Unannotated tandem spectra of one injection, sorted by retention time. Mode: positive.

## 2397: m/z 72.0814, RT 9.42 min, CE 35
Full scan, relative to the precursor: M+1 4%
72.081 ... 100; 57.058 ... 4; 55.055 ... 10

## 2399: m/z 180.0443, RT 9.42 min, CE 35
152.023 ... 9; 138.055 ... 13; 134.013 ... 78; 121.089 ... 10
116.002 ... 59; 97.992 ... 20; 94.988 ... 9; 82.902 ... 9
78.894 ... 8; 77.953 ... 8; 76.987 ... 8; 69.898 ... 10
56.966 ... 100

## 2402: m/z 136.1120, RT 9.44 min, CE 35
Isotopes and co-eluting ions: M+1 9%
136.112 ... 100; 121.089 ... 2

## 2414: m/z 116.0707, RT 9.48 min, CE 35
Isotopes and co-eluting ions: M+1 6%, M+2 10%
116.071 ... 34; 70.066 ... 100

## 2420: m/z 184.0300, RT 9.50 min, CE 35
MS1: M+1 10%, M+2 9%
184.030 ... 4; 161.014 ... 26; 143.004 ... 13; 137.998 ... 100
119.988 ... 53; 60.951 ... 5

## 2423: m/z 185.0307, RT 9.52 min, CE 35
179.950 ... 80; 162.015 ... 29; 161.940 ... 26; 161.014 ... 15
144.004 ... 17; 138.999 ... 100; 137.998 ... 63; 121.101 ... 8
120.988 ... 60; 119.988 ... 42; 102.903 ... 19; 61.952 ... 11

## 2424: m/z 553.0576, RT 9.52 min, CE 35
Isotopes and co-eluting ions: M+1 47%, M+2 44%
526.500 ... 84; 507.995 ... 77; 370.909 ... 82; 269.118 ... 72
234.932 ... 75; 226.956 ... 72; 214.871 ... 80; 206.179 ... 80
190.155 ... 70; 138.996 ... 93; 63.985 ... 100; 59.981 ... 72
59.915 ... 82

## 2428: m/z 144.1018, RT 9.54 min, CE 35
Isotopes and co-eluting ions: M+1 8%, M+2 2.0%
144.102 ... 100; 58.066 ... 1

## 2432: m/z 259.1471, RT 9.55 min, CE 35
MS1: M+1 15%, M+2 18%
254.028 ... 56; 253.987 ... 100; 236.016 ... 79; 235.977 ... 57
217.159 ... 30; 213.001 ... 61; 198.001 ... 46; 194.991 ... 56
179.991 ... 33; 174.985 ... 32; 156.975 ... 23; 70.066 ... 68

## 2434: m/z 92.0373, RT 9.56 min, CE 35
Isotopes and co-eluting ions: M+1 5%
92.037 ... 10; 79.035 ... 6; 72.101 ... 7; 66.022 ... 6
65.027 ... 18; 52.019 ... 100

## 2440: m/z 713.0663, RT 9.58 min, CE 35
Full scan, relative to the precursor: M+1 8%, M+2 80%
378.126 ... 4; 342.043 ... 17; 340.047 ... 75; 338.050 ... 91
336.053 ... 30; 289.040 ... 4; 287.044 ... 54; 285.047 ... 96
283.050 ... 43; 232.044 ... 4; 225.977 ... 4; 181.038 ... 25
179.040 ... 100; 177.043 ... 88; 105.090 ... 4; 90.061 ... 19
88.064 ... 56; 73.035 ... 5; 71.038 ... 24

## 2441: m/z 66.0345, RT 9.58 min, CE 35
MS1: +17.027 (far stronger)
66.035 ... 100; 63.923 ... 3; 63.874 ... 4; 62.755 ... 3
54.798 ... 3

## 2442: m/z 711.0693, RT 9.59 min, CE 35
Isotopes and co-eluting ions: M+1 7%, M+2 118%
340.047 ... 30; 338.050 ... 93; 336.053 ... 43; 287.044 ... 19
285.047 ... 84; 283.050 ... 55; 232.044 ... 6; 181.037 ... 6
179.040 ... 70; 177.044 ... 100; 105.090 ... 5; 90.061 ... 9
88.064 ... 49; 71.038 ... 17

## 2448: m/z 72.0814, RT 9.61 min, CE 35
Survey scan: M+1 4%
72.081 ... 100; 57.058 ... 4; 55.055 ... 10

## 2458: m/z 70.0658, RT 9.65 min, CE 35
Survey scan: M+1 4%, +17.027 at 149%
70.066 ... 100; 68.050 ... 2; 53.039 ... 1

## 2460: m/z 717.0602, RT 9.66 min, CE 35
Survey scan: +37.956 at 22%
706.525 ... 4; 705.404 ... 3; 506.163 ... 3; 378.079 ... 4
344.040 ... 16; 342.044 ... 58; 340.047 ... 80; 338.050 ... 31
336.055 ... 4; 291.037 ... 6; 289.041 ... 44; 287.044 ... 79
285.047 ... 51; 283.050 ... 9; 275.135 ... 3; 256.754 ... 4
232.043 ... 5; 183.035 ... 5; 182.187 ... 3; 181.038 ... 58
179.040 ... 100; 177.043 ... 46; 169.066 ... 3; 90.061 ... 25
88.064 ... 38; 73.035 ... 8; 71.038 ... 16

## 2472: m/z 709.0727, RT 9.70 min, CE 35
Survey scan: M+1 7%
338.050 ... 58; 336.053 ... 71; 285.047 ... 45; 283.050 ... 75
230.047 ... 7; 179.040 ... 36; 177.044 ... 100; 105.091 ... 3
90.061 ... 4; 88.064 ... 41; 71.038 ... 20

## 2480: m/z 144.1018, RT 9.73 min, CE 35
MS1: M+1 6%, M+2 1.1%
144.102 ... 100; 58.066 ... 1

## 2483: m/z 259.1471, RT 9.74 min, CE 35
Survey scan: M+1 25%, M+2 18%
254.027 ... 100; 253.987 ... 31; 236.017 ... 71; 222.234 ... 25
217.159 ... 36; 213.001 ... 97; 212.960 ... 29; 200.116 ... 85
198.001 ... 37; 194.990 ... 97; 179.991 ... 43; 174.985 ... 45
157.950 ... 38; 156.974 ... 56; 151.855 ... 27; 146.948 ... 24
78.970 ... 22; 76.917 ... 25; 63.917 ... 30

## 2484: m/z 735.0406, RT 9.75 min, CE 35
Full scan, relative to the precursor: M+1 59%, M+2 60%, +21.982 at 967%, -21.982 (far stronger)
660.038 ... 88; 382.000 ... 99; 334.950 ... 88; 288.691 ... 78
246.842 ... 85; 226.926 ... 100; 143.171 ... 75; 89.062 ... 77
64.011 ... 87

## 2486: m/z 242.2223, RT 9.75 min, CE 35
242.222 ... 100; 226.180 ... 30; 218.987 ... 9; 214.833 ... 83
195.971 ... 11; 195.928 ... 25; 187.878 ... 8; 180.174 ... 41
172.116 ... 8; 126.111 ... 12; 118.881 ... 24; 114.092 ... 22

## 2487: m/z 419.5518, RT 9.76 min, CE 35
363.172 ... 100; 270.952 ... 48; 251.046 ... 73; 161.855 ... 46
112.154 ... 45; 111.010 ... 49; 72.061 ... 52; 69.092 ... 51
62.039 ... 49; 51.950 ... 45

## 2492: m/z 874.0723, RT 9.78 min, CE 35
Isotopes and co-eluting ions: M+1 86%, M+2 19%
751.076 ... 8; 567.380 ... 8; 535.791 ... 7; 482.727 ... 11
446.054 ... 9; 402.002 ... 9; 391.054 ... 10; 380.334 ... 9
340.048 ... 20; 338.051 ... 18; 336.053 ... 14; 287.044 ... 16
285.046 ... 21; 213.938 ... 26; 213.926 ... 100; 179.040 ... 24
177.043 ... 21; 155.855 ... 9; 79.080 ... 9

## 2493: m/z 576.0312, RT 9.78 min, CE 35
566.513 ... 100; 457.078 ... 87; 356.325 ... 79; 275.287 ... 83
253.055 ... 73

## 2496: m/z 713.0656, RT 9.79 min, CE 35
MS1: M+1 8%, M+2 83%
393.049 ... 7; 391.053 ... 4; 342.044 ... 12; 340.047 ... 61
338.050 ... 92; 336.053 ... 27; 289.041 ... 6; 287.044 ... 46
285.047 ... 84; 283.049 ... 36; 232.044 ... 7; 230.046 ... 4
196.067 ... 4; 181.037 ... 25; 179.040 ... 100; 177.043 ... 83
105.091 ... 4; 90.061 ... 17; 88.064 ... 47; 73.035 ... 4
71.038 ... 17

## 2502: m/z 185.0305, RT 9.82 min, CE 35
179.951 ... 20; 162.015 ... 20; 161.014 ... 9; 144.004 ... 16
138.999 ... 100; 137.998 ... 57; 120.988 ... 50; 119.988 ... 24
101.011 ... 7; 88.980 ... 8; 61.952 ... 11; 56.914 ... 8

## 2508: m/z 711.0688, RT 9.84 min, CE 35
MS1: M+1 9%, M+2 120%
444.055 ... 4; 391.055 ... 5; 340.047 ... 31; 338.050 ... 83
336.053 ... 42; 287.044 ... 19; 285.047 ... 69; 283.050 ... 48
232.044 ... 6; 230.047 ... 7; 181.038 ... 7; 179.040 ... 70
177.043 ... 100; 90.061 ... 12; 88.064 ... 41; 71.038 ... 17

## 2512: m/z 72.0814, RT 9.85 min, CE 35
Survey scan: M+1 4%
72.081 ... 100; 57.058 ... 3; 56.050 ... 1; 55.055 ... 9

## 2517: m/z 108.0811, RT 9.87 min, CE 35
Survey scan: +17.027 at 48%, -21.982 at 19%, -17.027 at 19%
108.081 ... 100; 86.978 ... 1; 85.962 ... 1; 84.063 ... 1

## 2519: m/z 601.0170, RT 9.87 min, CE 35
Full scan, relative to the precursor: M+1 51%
493.296 ... 36; 405.742 ... 31; 336.053 ... 54; 309.909 ... 31
283.050 ... 63; 220.940 ... 35; 220.267 ... 71; 182.055 ... 28
177.043 ... 100; 141.017 ... 26; 88.064 ... 31; 79.014 ... 26
67.926 ... 33; 63.948 ... 36

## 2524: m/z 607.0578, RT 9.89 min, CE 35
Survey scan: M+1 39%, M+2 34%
342.044 ... 27; 340.047 ... 75; 338.051 ... 59; 301.998 ... 12
287.044 ... 56; 285.091 ... 9; 285.047 ... 83; 283.050 ... 23
226.800 ... 9; 181.038 ... 26; 179.040 ... 100; 177.044 ... 67
166.962 ... 8; 127.169 ... 9; 90.061 ... 22; 88.067 ... 8
88.064 ... 58; 71.038 ... 22

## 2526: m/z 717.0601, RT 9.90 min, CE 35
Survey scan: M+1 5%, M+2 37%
344.041 ... 15; 342.044 ... 60; 340.047 ... 73; 338.050 ... 32
338.028 ... 3; 291.037 ... 6; 289.040 ... 36; 287.044 ... 64
285.047 ... 44; 283.050 ... 7; 234.041 ... 7; 232.043 ... 6
183.035 ... 8; 181.037 ... 56; 179.040 ... 100; 177.043 ... 39
105.090 ... 4; 90.061 ... 19; 88.064 ... 31; 73.035 ... 8
71.038 ... 12

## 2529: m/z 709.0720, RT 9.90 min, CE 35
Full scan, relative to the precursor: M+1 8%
338.050 ... 54; 336.053 ... 57; 285.047 ... 41; 283.050 ... 63
230.047 ... 6; 179.041 ... 24; 177.044 ... 100; 105.090 ... 4
90.061 ... 4; 88.064 ... 35; 71.038 ... 13

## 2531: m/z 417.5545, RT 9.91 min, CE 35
378.743 ... 58; 350.837 ... 49; 222.043 ... 100; 222.033 ... 63
177.043 ... 82; 88.064 ... 66; 51.059 ... 46

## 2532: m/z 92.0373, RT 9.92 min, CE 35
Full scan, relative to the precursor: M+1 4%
92.037 ... 20; 66.022 ... 11; 65.027 ... 18; 60.958 ... 7
54.978 ... 8; 52.019 ... 100

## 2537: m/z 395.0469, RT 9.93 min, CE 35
391.180 ... 100; 379.068 ... 92; 201.772 ... 89; 182.917 ... 79
178.880 ... 78; 67.086 ... 85

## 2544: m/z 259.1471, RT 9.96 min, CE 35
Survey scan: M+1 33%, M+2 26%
254.027 ... 100; 236.017 ... 72; 213.001 ... 88; 198.002 ... 74
194.990 ... 48; 174.985 ... 70; 132.062 ... 37; 110.988 ... 37
104.066 ... 26; 97.909 ... 29; 88.994 ... 33; 84.870 ... 29
82.966 ... 29; 50.995 ... 29

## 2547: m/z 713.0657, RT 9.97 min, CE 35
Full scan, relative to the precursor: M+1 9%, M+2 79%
393.051 ... 6; 391.052 ... 5; 342.045 ... 12; 340.047 ... 63
338.050 ... 76; 336.053 ... 22; 289.042 ... 4; 287.044 ... 45
285.047 ... 77; 283.050 ... 32; 232.044 ... 9; 230.046 ... 4
181.037 ... 19; 179.040 ... 100; 177.043 ... 86; 124.041 ... 4
105.091 ... 4; 90.061 ... 17; 88.064 ... 45; 73.035 ... 5
71.038 ... 18

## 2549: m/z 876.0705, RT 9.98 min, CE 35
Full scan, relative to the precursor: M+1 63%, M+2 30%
643.599 ... 16; 555.054 ... 25; 553.059 ... 15; 446.053 ... 25
394.048 ... 15; 393.049 ... 39; 379.386 ... 15; 342.044 ... 45
340.047 ... 100; 338.049 ... 50; 336.053 ... 17; 299.188 ... 12
289.041 ... 27; 287.044 ... 51; 286.024 ... 13; 285.046 ... 64
283.049 ... 22; 234.762 ... 12; 179.041 ... 65; 177.043 ... 58
144.121 ... 13; 111.043 ... 11; 104.093 ... 15; 88.064 ... 22

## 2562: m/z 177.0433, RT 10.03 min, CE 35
164.955 ... 4; 154.012 ... 6; 151.993 ... 4; 149.023 ... 100
119.987 ... 3; 84.100 ... 4; 79.050 ... 3; 76.929 ... 10
60.045 ... 8

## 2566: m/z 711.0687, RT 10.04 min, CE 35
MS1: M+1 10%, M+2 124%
444.057 ... 4; 393.050 ... 4; 391.054 ... 8; 340.047 ... 31
338.050 ... 89; 336.053 ... 43; 287.044 ... 14; 285.047 ... 66
283.050 ... 49; 232.044 ... 7; 230.047 ... 6; 181.038 ... 4
179.040 ... 72; 177.043 ... 100; 105.091 ... 3; 90.061 ... 7
88.064 ... 42; 71.038 ... 16

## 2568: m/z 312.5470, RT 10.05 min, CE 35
308.057 ... 43; 300.352 ... 39; 282.119 ... 38; 193.134 ... 57
186.948 ... 46; 149.023 ... 65; 142.129 ... 36; 91.055 ... 100

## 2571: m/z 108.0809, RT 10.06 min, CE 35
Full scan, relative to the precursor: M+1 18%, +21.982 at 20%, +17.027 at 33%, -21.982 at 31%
108.081 ... 100; 67.963 ... 2; 60.024 ... 1

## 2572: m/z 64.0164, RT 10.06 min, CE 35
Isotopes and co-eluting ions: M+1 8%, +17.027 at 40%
64.019 ... 100; 54.854 ... 75

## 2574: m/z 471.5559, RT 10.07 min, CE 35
259.947 ... 96; 114.091 ... 100; 66.944 ... 100

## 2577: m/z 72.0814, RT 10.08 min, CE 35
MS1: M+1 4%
72.081 ... 100; 57.058 ... 4; 55.055 ... 10

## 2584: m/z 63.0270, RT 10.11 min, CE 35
63.027 ... 100; 61.011 ... 27; 59.967 ... 2

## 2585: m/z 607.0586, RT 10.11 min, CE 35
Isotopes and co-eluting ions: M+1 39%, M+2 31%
467.992 ... 4; 467.677 ... 4; 402.874 ... 5; 342.044 ... 21
340.047 ... 61; 339.048 ... 5; 338.050 ... 50; 336.053 ... 12
301.974 ... 8; 289.042 ... 10; 287.043 ... 40; 285.047 ... 52
283.050 ... 17; 268.169 ... 6; 181.037 ... 23; 179.040 ... 100
177.043 ... 57; 170.183 ... 4; 135.849 ... 4; 110.880 ... 5
105.090 ... 6; 102.888 ... 4; 95.031 ... 5; 90.061 ... 19
88.064 ... 45; 73.035 ... 10; 71.038 ... 17

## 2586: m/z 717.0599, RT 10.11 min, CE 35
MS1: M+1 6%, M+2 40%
448.049 ... 3; 395.046 ... 6; 344.041 ... 13; 342.044 ... 55
340.047 ... 72; 338.050 ... 35; 291.038 ... 4; 289.040 ... 40
287.044 ... 77; 285.046 ... 41; 283.049 ... 6; 234.040 ... 3
232.044 ... 5; 183.035 ... 8; 181.037 ... 63; 179.040 ... 100
177.043 ... 43; 126.038 ... 3; 105.090 ... 4; 90.061 ... 24
88.064 ... 37; 73.035 ... 10; 71.038 ... 16

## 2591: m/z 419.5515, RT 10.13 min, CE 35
338.050 ... 14; 287.044 ... 10; 251.928 ... 7; 251.046 ... 11
213.863 ... 100; 213.850 ... 28; 179.041 ... 14; 177.044 ... 13
171.138 ... 8; 170.889 ... 8; 88.064 ... 12

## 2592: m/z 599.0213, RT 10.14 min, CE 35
539.742 ... 94; 501.988 ... 100; 479.860 ... 99; 401.990 ... 85
282.339 ... 85; 226.969 ... 86; 170.854 ... 88; 140.089 ... 79
126.035 ... 84; 88.890 ... 86; 58.054 ... 86

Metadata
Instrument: Q Exactive
Method: HILIC positive mode DDA
Run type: pooled QC
This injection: material: Marine particulate matter; chromatography: HILIC; SeQuant ZIC- pHILIC (150 x 2.1mm,5um)
Title: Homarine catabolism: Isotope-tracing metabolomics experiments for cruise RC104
